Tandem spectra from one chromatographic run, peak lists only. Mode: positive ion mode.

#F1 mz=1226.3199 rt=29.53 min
467.294 0.35
761.390 0.51
1074.989 0.40
1076.716 0.54
1166.589 0.40
1192.859 0.41
1194.140 0.57
1206.701 1.00
1207.637 0.39
1208.507 0.41

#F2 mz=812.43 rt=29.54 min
291.204 0.11
353.220 0.06
612.609 0.05
617.912 0.08
793.296 1.00
794.325 0.78
795.276 0.19

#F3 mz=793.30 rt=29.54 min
291.231 1.00
299.106 0.23
335.172 0.39
343.111 0.29
353.126 0.33
529.363 0.25
573.403 0.37
705.244 0.44
749.317 0.47
775.302 0.28

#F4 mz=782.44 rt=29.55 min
285.207 0.42
286.276 0.08
311.262 0.25
511.215 0.65
512.204 0.16
520.605 0.11
521.460 0.35
537.268 0.19
583.494 1.00
765.453 0.06

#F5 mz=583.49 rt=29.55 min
159.087 0.21
169.032 0.18
185.179 0.28
201.109 0.20
212.992 0.18
225.051 0.17
267.213 1.00
281.074 0.26
285.135 0.19
353.267 0.28

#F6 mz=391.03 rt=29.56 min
112.975 0.07
148.934 1.00
166.956 0.25
279.021 0.32
372.103 0.09

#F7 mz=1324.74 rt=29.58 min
579.174 0.19
763.244 0.32
953.804 0.19
1279.495 0.37
1302.724 0.18
1304.212 0.18
1305.358 1.00
1306.419 0.51
1307.444 0.25
1322.851 0.90

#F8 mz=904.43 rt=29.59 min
309.086 0.04
341.218 0.05
385.214 0.12
635.295 0.06
704.591 0.04
884.829 0.10
885.595 0.05
887.419 1.00
888.555 0.15

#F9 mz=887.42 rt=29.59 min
341.222 0.81
353.254 0.78
385.205 0.92
441.351 0.38
623.149 0.49
635.368 1.00
659.492 0.36
660.641 0.43
707.878 0.44
843.367 0.95

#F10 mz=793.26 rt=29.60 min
265.217 0.18
291.247 1.00
299.172 0.17
309.171 0.26
317.318 0.31
323.108 0.16
335.255 0.59
353.264 0.28
667.321 0.25
749.336 0.48

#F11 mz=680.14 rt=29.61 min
209.167 0.06
336.298 0.07
435.266 0.19
436.360 0.06
452.477 0.05
453.510 0.06
600.444 0.06
661.447 1.00
662.643 0.46
663.562 0.41

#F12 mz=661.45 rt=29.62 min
326.342 0.25
336.245 0.47
337.291 0.16
435.325 0.34
436.270 0.62
452.279 0.70
453.372 0.23
562.370 0.39
643.479 1.00
644.414 0.44

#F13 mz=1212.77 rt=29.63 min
885.455 0.38
934.657 0.32
962.720 0.32
1114.658 0.33
1181.733 0.29
1183.804 0.24
1192.854 0.49
1193.614 0.85
1194.652 1.00
1199.281 0.78

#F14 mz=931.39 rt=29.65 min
341.312 0.82
385.030 0.50
441.244 0.44
612.509 0.46
640.997 0.31
679.344 1.00
843.491 0.47
887.413 1.00
912.612 0.40
913.473 0.50

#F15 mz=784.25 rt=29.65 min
285.178 0.48
311.217 0.28
511.244 0.79
512.235 0.32
521.451 0.24
522.480 0.15
537.234 0.21
583.420 1.00
584.434 0.65
611.387 0.23

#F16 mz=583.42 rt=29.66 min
168.885 0.45
183.116 0.31
185.117 0.45
197.212 0.27
211.194 0.34
239.160 0.23
267.270 1.00
268.298 0.44
269.331 0.23
285.272 0.32

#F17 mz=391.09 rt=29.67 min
112.971 0.08
148.960 1.00
166.923 0.25
279.013 0.38
372.145 0.10
373.079 0.06
374.372 0.04

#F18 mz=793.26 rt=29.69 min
247.063 0.25
265.097 0.21
291.201 1.00
299.288 0.24
309.165 0.26
335.071 0.42
343.243 0.22
397.112 0.22
667.363 0.35
749.351 0.54

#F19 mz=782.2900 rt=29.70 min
285.197 0.69
286.294 0.19
311.310 0.27
511.209 0.91
512.189 0.28
520.435 0.18
521.440 0.40
537.279 0.22
583.468 1.00
748.454 0.14

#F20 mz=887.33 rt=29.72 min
341.309 0.50
353.299 0.53
385.276 1.00
485.218 0.39
635.189 0.54
659.672 0.38
707.928 0.28
708.817 0.32
799.300 0.45
843.370 0.28

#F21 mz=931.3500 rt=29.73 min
341.244 0.61
353.138 0.52
385.169 0.85
397.111 0.36
441.246 0.44
591.352 0.36
679.150 0.72
799.435 0.48
843.386 1.00
887.351 0.98

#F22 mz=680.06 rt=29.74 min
209.104 0.06
210.163 0.04
435.382 0.14
436.357 0.04
537.378 0.04
618.981 0.04
661.400 1.00
662.544 0.25
663.524 0.07

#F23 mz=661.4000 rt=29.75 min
326.321 0.38
336.214 0.36
337.222 0.30
435.248 0.22
436.283 0.58
452.336 0.88
562.371 0.64
563.371 0.22
643.455 1.00
644.478 0.38

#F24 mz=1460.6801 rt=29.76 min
1297.283 0.55
1353.591 0.47
1414.286 0.43
1415.097 0.58
1423.248 0.44
1436.432 0.54
1440.550 0.47
1441.707 1.00
1442.646 0.65
1443.700 0.70

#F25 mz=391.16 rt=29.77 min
112.985 0.05
148.969 1.00
167.017 0.24
279.040 0.38
354.146 0.04
372.112 0.07
373.283 0.11

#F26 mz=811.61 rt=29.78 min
291.245 0.08
335.119 0.04
575.877 0.04
611.538 0.04
617.857 0.20
793.325 1.00
794.348 0.38
795.382 0.05

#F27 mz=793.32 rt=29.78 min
234.979 0.16
247.251 0.23
291.294 1.00
309.094 0.25
335.160 0.28
352.962 0.20
661.243 0.16
667.273 0.36
705.434 0.31
749.279 0.25

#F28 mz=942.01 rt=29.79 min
690.859 0.58
704.866 0.15
706.851 1.00
724.567 0.26
797.754 0.55
880.728 0.50
883.960 0.27
904.986 0.16
922.280 0.27
923.090 0.51

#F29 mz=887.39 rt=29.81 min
265.142 0.45
267.079 0.29
308.952 0.92
341.229 0.78
353.210 0.28
385.179 0.92
635.320 1.00
661.493 0.56
843.406 0.33
868.716 0.44

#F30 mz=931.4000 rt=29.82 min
265.239 0.30
311.218 0.31
341.306 1.00
353.089 0.69
385.188 0.98
397.164 0.29
441.277 0.39
679.333 0.70
843.271 0.41
887.280 0.68

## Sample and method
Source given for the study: Uncultured marine microbial community
Instrument: LTQ
Setting: water column depth 140 m
Material: marine particulate organic matter
Extract: intact polar lipids
Method: positive ionization, LTQ
Dataset: Intact Polar Lipids from Marine Particulate Org Surface
Repository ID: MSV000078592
